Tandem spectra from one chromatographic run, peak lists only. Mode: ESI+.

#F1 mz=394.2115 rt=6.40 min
# m/z	INTENSITY
180.0859	12
194.0754	10
194.1102	10
196.0938	9
201.0967	10
202.0737	9
209.0747	10
214.9150	10
218.0872	10
230.8122	9
237.1430	9
241.0826	9
252.0627	9
255.0841	13
256.1207	12
264.1604	12
267.1189	11
268.1601	11
270.0655	10
276.1526	10
285.1183	11
292.8165	11
293.1944	9
296.1442	17
297.1549	23
298.1335	100
299.1355	11
333.1359	10
335.9261	9
336.8490	9
357.7964	11
370.6903	10
391.6567	10
392.2296	10
392.3140	12
394.2133	67

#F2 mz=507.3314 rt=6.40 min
# m/z	INTENSITY
112.0496	9
151.0031	12
157.0303	10
164.8413	9
167.9997	9
207.1061	8
233.0293	7
233.0900	8
254.9094	15
256.9489	11
270.0328	7
275.1257	8
276.9100	9
287.1469	8
289.8122	10
302.1848	10
335.1974	13
343.2083	10
349.1773	7
359.0389	10
365.0332	7
390.2332	9
390.6733	11
419.2295	10
421.2273	8
429.3112	6
439.1584	13
439.3585	13
442.1896	7
460.6764	10
461.3341	12
471.4233	9
471.9719	7
483.4959	8
488.3493	7
507.3332	100

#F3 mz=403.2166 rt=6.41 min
# m/z	INTENSITY
249.1030	8
254.1003	4
287.1345	5
296.1395	6
305.1439	100
306.1428	10
307.1351	4
346.1586	5
401.2342	6
403.2147	8

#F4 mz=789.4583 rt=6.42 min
# m/z	INTENSITY
91.0589	11
122.0201	11
168.1621	11
214.1197	11
222.0852	13
226.1165	15
266.1289	11
313.2722	12
344.1817	12
383.2399	12
384.4322	11
389.2489	19
392.9291	12
397.2144	17
404.2146	12
409.1897	11
423.1848	15
427.3601	17
465.3514	17
480.2198	14
500.3106	11
508.2157	12
528.3777	12
545.3181	14
579.1790	15
593.3160	63
594.3226	19
595.3177	12
640.6913	13
643.4783	12
671.2477	15
672.0931	12
693.3262	16
759.5496	11
786.7796	11
789.4612	100

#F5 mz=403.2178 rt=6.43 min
# m/z	INTENSITY
114.1393	5
240.0985	4
249.1024	7
290.1509	6
305.1437	100
306.1460	14
350.2596	4
365.1526	5
401.2327	5
403.2227	12

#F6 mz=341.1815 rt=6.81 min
# m/z	INTENSITY
110.9785	8
119.0180	9
127.0022	7
136.1213	9
143.8960	8
147.0504	11
161.9355	10
165.0252	7
192.8736	9
193.1278	10
195.0229	9
203.0446	9
205.0561	9
210.0503	8
217.0516	7
218.0637	10
223.0584	6
228.1368	7
229.0599	7
229.0908	8
233.0475	6
246.0208	7
256.0602	6
267.0344	7
267.1156	6
281.1058	7
289.1760	7
298.2803	7
309.2090	10
313.2054	6
316.1230	12
326.1594	6
331.1206	6
338.2228	10
339.1965	8
341.1823	100

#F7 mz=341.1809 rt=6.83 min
# m/z	INTENSITY
104.9998	4
106.0049	3
107.0826	3
111.1189	3
142.0103	4
153.0237	3
161.0288	5
161.0509	3
175.0505	3
178.8815	4
182.1013	5
187.0830	4
193.0559	7
201.0544	4
203.9440	5
205.0549	4
209.1519	3
215.0693	4
217.1601	3
220.8805	3
231.0298	4
231.0691	4
232.0739	3
233.0596	3
233.0900	3
243.1034	3
249.0718	5
293.1943	4
293.2795	4
296.2023	4
300.2001	6
324.1546	3
324.2836	3
339.2075	3
339.3497	3
341.1815	100

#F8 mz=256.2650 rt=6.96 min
# m/z	INTENSITY
97.9800	11
115.9633	9
117.1098	10
209.0829	10
209.9379	8
214.9179	8
230.8121	6
254.2430	4
256.2654	100

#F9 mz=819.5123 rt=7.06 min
# m/z	INTENSITY
158.9878	10
167.1038	11
199.0795	13
257.1759	34
259.1790	11
313.2747	27
314.2778	11
315.2784	11
325.1294	12
327.1828	13
339.9478	11
383.2009	12
396.1052	13
403.2383	12
419.1399	15
467.1492	13
493.3916	13
495.4070	100
496.4168	40
497.4100	17
546.2650	11
556.8023	12
563.2693	13
605.3535	13
621.4361	11
635.5716	18
657.4661	17
694.1434	12
697.6376	13
698.1578	13
733.0897	12
734.4474	13
757.6103	18
770.9162	12
801.5040	15
808.1329	17

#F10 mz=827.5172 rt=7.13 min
# m/z	INTENSITY
183.1414	19
197.0837	17
257.1736	18
334.1567	18
339.3065	16
354.2050	23
401.7101	15
430.2760	19
503.3402	16
510.9274	20
512.2365	23
524.6172	24
542.7146	16
562.7219	17
607.1948	16
623.4407	17
629.4092	16
632.9464	16
641.2653	17
647.4539	15
652.3630	14
662.3986	17
665.0938	17
685.4305	14
728.5089	16
732.0723	15
758.4974	23
761.4802	14
769.3928	14
792.9225	17
795.9609	16
801.6665	19
813.2068	17
825.5496	17
825.9734	33
827.5256	100

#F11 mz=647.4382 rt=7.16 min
# m/z	INTENSITY
126.0536	8
165.0150	8
209.0943	7
211.0690	8
214.7634	6
215.0549	6
223.0584	6
235.0953	7
239.0918	7
244.1060	7
245.0890	7
257.0414	7
264.1043	6
277.1252	8
280.1729	8
290.1577	8
319.1537	7
323.1635	7
326.3354	8
329.2263	7
341.1714	13
343.1945	100
344.1991	23
355.2352	9
361.2076	21
364.2280	9
416.2254	8
416.7490	7
482.1673	7
492.7543	6
509.9928	7
515.2885	9
584.6676	7
590.6945	8
636.3942	6
645.4625	9

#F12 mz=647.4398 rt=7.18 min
# m/z	INTENSITY
174.9347	11
203.1041	11
210.0906	10
232.8623	10
257.2072	9
263.1065	10
314.9113	10
327.2273	11
337.1081	11
338.2265	11
341.1899	22
342.1837	24
343.1960	100
344.1989	35
344.8018	13
345.1933	11
352.2426	10
361.2045	25
362.2192	11
364.2090	12
411.3705	10
448.9739	10
463.3097	9
511.7145	10
513.5923	14
518.7209	12
520.9338	11
529.1642	13
570.3958	12
588.4055	11
589.3804	10
607.0772	11
617.8714	14
644.0030	16
644.6038	12
645.6242	13

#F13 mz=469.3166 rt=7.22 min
# m/z	INTENSITY
116.9893	8
175.9120	5
200.1417	4
220.8628	5
224.9576	5
230.9119	8
231.7740	3
233.7950	4
234.0840	4
256.2767	5
269.2261	4
281.8065	7
282.2675	5
290.2017	6
316.0063	3
321.2143	6
327.2163	6
329.2016	5
329.7287	7
334.2513	6
338.9218	7
339.2258	6
341.0378	4
343.2009	4
381.6646	4
399.2425	3
401.2758	6
402.1208	5
404.7814	7
409.1468	5
422.3015	8
429.1175	6
432.1469	5
432.3372	7
433.1646	5
469.3178	100

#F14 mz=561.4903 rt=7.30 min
# m/z	INTENSITY
119.0852	9
137.0953	9
145.1033	12
163.0282	10
163.1399	10
181.1283	9
209.1576	10
221.2265	10
256.2766	10
279.1651	10
295.2412	10
319.1990	10
337.2141	10
346.2141	14
347.2585	10
357.2811	11
361.2771	9
387.7148	10
391.3474	16
392.3852	11
400.1689	10
401.2001	11
410.7051	10
420.3867	10
421.2313	11
421.3987	9
425.2943	13
441.3785	11
463.3697	9
477.2623	13
478.3796	10
487.4486	11
543.4776	14
544.5046	13
559.4268	31
561.4862	100

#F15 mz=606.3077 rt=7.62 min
# m/z	INTENSITY
168.0770	13
257.1625	13
308.0979	11
321.2127	100
322.2149	46
323.2412	11
327.2233	17
328.2365	13
339.2219	54
340.2232	16
345.2341	11
350.7138	11
371.7095	11
373.2526	12
381.2140	13
387.6913	12
407.1738	11
438.2461	12
450.3066	11
465.2725	13
465.7640	11
467.2179	12
507.9467	11
542.3069	13
562.4954	13
578.3320	11
584.6243	12
584.9697	22
585.6635	18
586.3094	13
587.9761	13
592.4504	17
603.4692	33
604.4654	22
604.7419	12
606.3126	38

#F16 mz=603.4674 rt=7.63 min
# m/z	INTENSITY
130.0529	10
203.1070	10
209.0857	9
221.1200	10
228.1247	11
252.0279	9
256.1238	11
267.1221	10
302.3092	10
304.2177	11
305.2329	22
306.2392	10
319.1974	69
321.2152	100
322.2182	50
323.2386	10
337.2072	23
339.0976	9
339.2224	70
339.2602	14
340.2274	12
351.2616	10
355.7001	12
357.2368	17
372.2772	12
372.7110	10
438.2294	10
441.3409	11
463.2327	9
465.7574	9
496.2483	11
580.3186	9
580.6397	9
581.4691	11
585.6490	14
601.4451	14

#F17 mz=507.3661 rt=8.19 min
# m/z	INTENSITY
209.1030	13
223.0792	11
257.2455	11
261.7533	9
263.0904	11
283.0967	9
288.9630	10
289.2572	9
292.2211	11
293.2897	11
305.0021	11
313.0012	9
313.2686	9
333.2666	12
335.2701	9
337.0278	10
340.1458	7
349.1809	7
349.2515	10
350.2558	8
356.2630	11
395.2427	8
437.2765	11
439.2709	10
451.1933	10
464.9722	12
466.9170	16
471.3282	9
490.3202	10
491.3336	9
494.3139	16
505.3441	13
505.3881	9
507.3672	100

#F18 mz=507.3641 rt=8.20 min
# m/z	INTENSITY
148.0579	12
149.1367	12
164.1245	5
207.0774	10
225.0888	12
246.1175	14
250.0049	9
284.8597	9
294.1964	8
308.2305	12
313.2792	8
321.2036	8
335.2447	10
340.1495	11
349.2404	11
355.0365	8
362.1622	11
367.2519	8
377.6845	13
378.9921	9
385.2827	8
420.0524	7
437.2057	10
444.1322	5
445.2059	7
445.3024	10
448.2367	6
448.2746	10
477.2275	10
488.3096	6
491.9775	8
494.3139	10
504.4250	7
505.3223	7
505.3513	10
507.3714	100

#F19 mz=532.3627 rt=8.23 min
# m/z	INTENSITY
173.0641	10
221.1525	12
233.2266	9
244.2210	11
250.1810	9
263.1356	9
276.6916	8
279.8900	10
291.1986	8
297.3226	9
301.1829	10
303.1190	11
313.2229	9
330.0863	9
339.2906	10
367.1909	9
391.2002	9
412.2664	10
416.3390	10
433.1315	9
443.3739	9
469.3957	11
471.2073	9
485.3124	8
488.3931	10
490.3466	9
515.4645	10
521.3651	12
529.8416	9
529.8752	21
530.2841	12
530.3713	11
530.4124	17
532.3620	100

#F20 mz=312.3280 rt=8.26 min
# m/z	INTENSITY
97.1020	13
98.9847	8
121.0969	8
123.1211	13
188.0319	13
195.1840	14
209.2007	6
233.2145	13
263.0936	11
275.2774	10
277.1020	6
293.1602	12
295.3027	15
310.1470	14
310.1715	12
312.3276	100

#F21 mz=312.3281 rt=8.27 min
# m/z	INTENSITY
93.9472	5
110.1002	6
114.0904	4
116.1089	6
121.1079	7
123.1238	7
132.0793	6
135.1207	5
139.1130	14
153.1245	5
163.1550	9
165.1606	6
170.1902	6
173.1557	4
181.1575	6
181.7954	6
184.1698	6
198.1825	7
200.0319	5
200.2036	7
233.2266	5
241.2463	5
254.9792	7
258.1234	4
266.1543	7
267.0571	5
268.2643	4
269.2849	5
276.2823	6
281.2259	7
282.1204	5
293.2875	14
294.2867	6
297.1478	7
299.0777	6
312.3284	100

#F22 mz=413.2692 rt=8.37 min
# m/z	INTENSITY
145.0051	7
164.1423	7
188.0155	7
189.0204	6
215.0724	7
217.0809	6
229.1924	7
231.0418	7
252.0974	7
269.1053	6
283.2708	6
284.8127	5
285.1686	5
285.1955	7
290.1136	5
300.1449	5
301.1406	18
308.2515	7
313.1103	7
317.1635	5
323.2350	5
328.3073	6
333.2738	7
341.2729	6
349.3296	7
352.9671	8
355.2651	5
357.1720	5
374.0061	7
376.2950	5
387.2097	7
394.3022	6
411.1607	5
411.3107	29
411.3443	11
413.2671	100

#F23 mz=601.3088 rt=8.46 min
# m/z	INTENSITY
165.0865	46
183.9875	46
249.1095	46
251.1478	47
259.1214	52
262.9775	61
264.1916	47
267.1643	57
314.2798	45
328.8011	46
330.2453	47
349.3184	48
380.1933	56
380.6898	51
381.3227	43
387.2097	61
393.2129	43
411.3583	48
504.6126	52
504.9925	59
514.1874	54
532.3625	57
533.7263	54
535.5934	48
548.2935	71
580.6611	57
582.3518	51
584.3165	60
597.8896	52
598.4003	63
598.9031	100
598.9405	71
599.5296	45

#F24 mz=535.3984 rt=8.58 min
# m/z	INTENSITY
180.0458	12
190.1213	6
223.1208	9
253.0804	8
255.1444	9
257.2040	12
279.1603	10
281.0491	8
283.2206	11
307.1595	9
313.2666	13
335.2738	11
362.1925	7
388.7807	10
403.2822	10
431.2460	6
435.3031	7
445.3150	7
475.1789	5
475.3437	5
484.3840	6
487.2993	7
487.3476	7
489.3870	14
508.4443	8
521.4536	10
532.3617	13
533.2577	7
533.3312	13
533.3757	12
535.3972	100

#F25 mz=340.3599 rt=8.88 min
# m/z	INTENSITY
95.0822	11
109.0114	12
109.1049	12
114.0925	37
121.1041	11
125.1152	12
125.1330	12
128.1095	12
139.1123	11
140.1158	12
140.1511	12
149.1318	13
150.1318	16
151.1546	14
177.1566	12
178.1613	11
179.1769	12
191.1843	10
198.1713	16
209.1921	12
213.2213	12
219.2135	10
220.2129	11
223.2010	10
237.2195	11
241.2339	11
250.2628	11
265.2433	12
268.2675	13
283.2841	13
284.8228	12
303.3001	26
321.3198	20
322.3158	23
338.3402	49
340.3596	100

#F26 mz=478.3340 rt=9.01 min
# m/z	INTENSITY
182.0663	5
209.0460	6
219.0752	6
223.0654	5
236.0721	24
237.0860	6
238.0842	17
250.0821	7
251.0941	6
263.0936	6
264.0977	11
265.1105	6
266.1121	7
278.1217	8
292.1348	10
294.1384	6
306.1668	6
307.1629	6
320.1742	7
334.1785	9
348.2078	6
353.9991	6
376.2209	6
392.3378	6
459.3027	7
460.3244	100
460.3818	7
460.4330	6
461.3286	33
462.3340	12
475.0879	6
475.1182	5
475.3319	26
476.3219	15
476.3893	6
478.3304	22

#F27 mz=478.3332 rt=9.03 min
# m/z	INTENSITY
208.1004	9
221.0549	7
222.0851	8
227.0655	8
236.0690	26
237.0776	8
238.0810	21
244.8461	11
246.0925	10
248.0652	8
250.0885	19
262.0977	8
263.0960	8
264.1046	19
285.0074	7
292.1361	6
292.2007	10
305.9267	7
306.1564	7
320.1635	8
334.1712	7
347.7441	10
380.7636	9
396.2516	11
420.3010	7
450.3361	7
460.3242	100
460.4031	7
461.2015	7
461.3216	36
463.3182	7
475.3102	7
475.3378	8
475.4434	11
476.3332	26
478.3368	9

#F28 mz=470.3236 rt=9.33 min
# m/z	INTENSITY
116.0532	69
172.1128	71
173.1165	91
192.9647	91
200.0629	75
211.1123	88
227.1854	63
240.1570	47
267.1578	64
286.0324	53
294.8824	71
299.1808	58
306.1981	73
318.8304	58
330.1874	73
331.1133	76
342.7514	68
376.3135	42
380.0381	47
396.2159	66
403.1504	51
404.2973	49
404.3413	46
417.1104	42
423.3729	97
435.4068	63
442.2689	58
461.0477	47
467.2522	73
467.3167	73
467.3941	53
467.6994	63
468.2329	100
468.2975	66

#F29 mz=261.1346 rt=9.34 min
# m/z	INTENSITY
134.0961	11
218.0813	17
230.7909	4
231.1083	4
233.1151	10
244.1184	12
245.1325	6
246.1172	8
247.1576	7
248.1279	15
255.1920	7
259.1181	7
259.2142	10
259.2910	9
261.1316	100

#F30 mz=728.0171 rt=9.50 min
# m/z	INTENSITY
117.0947	8
225.0441	8
243.1684	7
297.0414	6
306.2573	6
310.2450	6
355.0589	5
383.2642	5
387.2762	5
395.4048	7
397.7773	7
401.2827	7
406.3354	5
454.3249	5
481.3509	6
504.8807	6
526.3633	6
543.3773	6
622.7207	5
634.9598	9
668.2518	6
672.0980	7
682.0395	7
685.4303	6
686.4565	8
698.4835	5
723.3322	7
724.3756	6
725.0326	20
725.2109	9
725.5244	6
725.8484	5
726.0396	10
726.1646	5
726.4750	5
728.0120	100

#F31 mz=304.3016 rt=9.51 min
# m/z	INTENSITY
212.2321	100
213.2387	80
215.0374	39
217.1014	76
223.8135	57
232.7924	43
242.8429	56
245.0827	67
261.1165	80
264.1754	80
275.1553	83
279.9033	44
281.9133	76
287.1738	50
290.1779	87

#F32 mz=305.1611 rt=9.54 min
# m/z	INTENSITY
113.0603	2
115.0548	2
123.0085	2
143.0740	2
150.1440	2
162.9062	2
178.0790	2
193.0890	2
203.0247	2
219.1028	2
219.2665	2
220.1273	2
229.0719	2
235.1227	2
243.0940	2
244.1650	2
245.1143	2
246.1237	2
248.2030	2
249.0906	2
259.1277	2
260.1339	4
260.1629	2
261.1310	3
267.1285	2
271.0959	2
271.1385	3
273.1136	2
275.1541	6
276.1030	2
279.8966	2
287.1772	2
289.1683	3
303.1051	2
303.1479	7
305.1598	100

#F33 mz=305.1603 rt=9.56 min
# m/z	INTENSITY
147.0890	10
179.1130	7
220.1185	8
245.1138	13
260.1244	7
272.1153	8
275.1256	6
276.1624	5
302.2780	9
303.1432	9
305.1614	100

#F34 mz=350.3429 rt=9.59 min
# m/z	INTENSITY
216.2348	29
216.9227	29
225.8892	17
235.2112	17
267.1805	22
272.9887	23
275.1256	14
287.1671	23
295.1830	29
309.0970	17
309.8073	26
335.3029	23
346.0549	27
348.2080	22
348.3377	21
350.3434	100

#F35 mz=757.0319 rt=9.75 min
# m/z	INTENSITY
92.0789	10
149.0469	15
281.0557	14
283.8770	11
311.2618	10
313.2770	22
314.2691	10
340.3035	9
456.3961	11
474.3858	13
478.2925	21
487.3255	12
549.3698	11
561.4297	13
590.8490	10
594.0489	10
599.2958	11
684.5610	12
703.5651	12
713.4330	15
720.1583	16
739.4631	13
741.8284	10
745.7175	11
753.0368	12
753.4327	27
753.5557	14
753.8757	16
754.0013	13
754.0434	27
754.0833	9
754.1542	17
754.4437	11
754.5694	10
755.5148	19
757.0300	100

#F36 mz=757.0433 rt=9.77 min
# m/z	INTENSITY
231.1930	32
261.2097	50
313.2756	48
314.2726	54
315.1865	40
338.6764	42
339.2799	51
339.3063	53
352.8998	35
393.2444	44
447.2981	39
487.2992	47
577.5393	70
578.5136	57
619.4741	45
623.1178	41
713.3480	33
719.4753	39
737.4633	47
741.4113	46
752.5403	42
753.5443	39
753.8538	42
754.0519	55
754.4164	60
754.5627	100
754.6513	33
754.7362	53
754.9191	31
755.0550	49
755.3126	36
755.4241	40

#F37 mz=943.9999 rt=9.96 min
# m/z	INTENSITY
117.9247	4
138.0517	9
214.9120	7
232.9321	4
257.9796	8
258.8493	6
262.0043	9
289.0542	4
315.8683	8
334.8587	6
448.8263	8
458.8680	7
631.8364	5
759.3958	6
816.1756	6
921.2155	4
928.4858	4
929.5164	6
932.6175	10
934.3979	6
943.9977	100

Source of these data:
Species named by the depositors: Homo sapiens
Instrument: maXis
This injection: medium: BHI
Dataset: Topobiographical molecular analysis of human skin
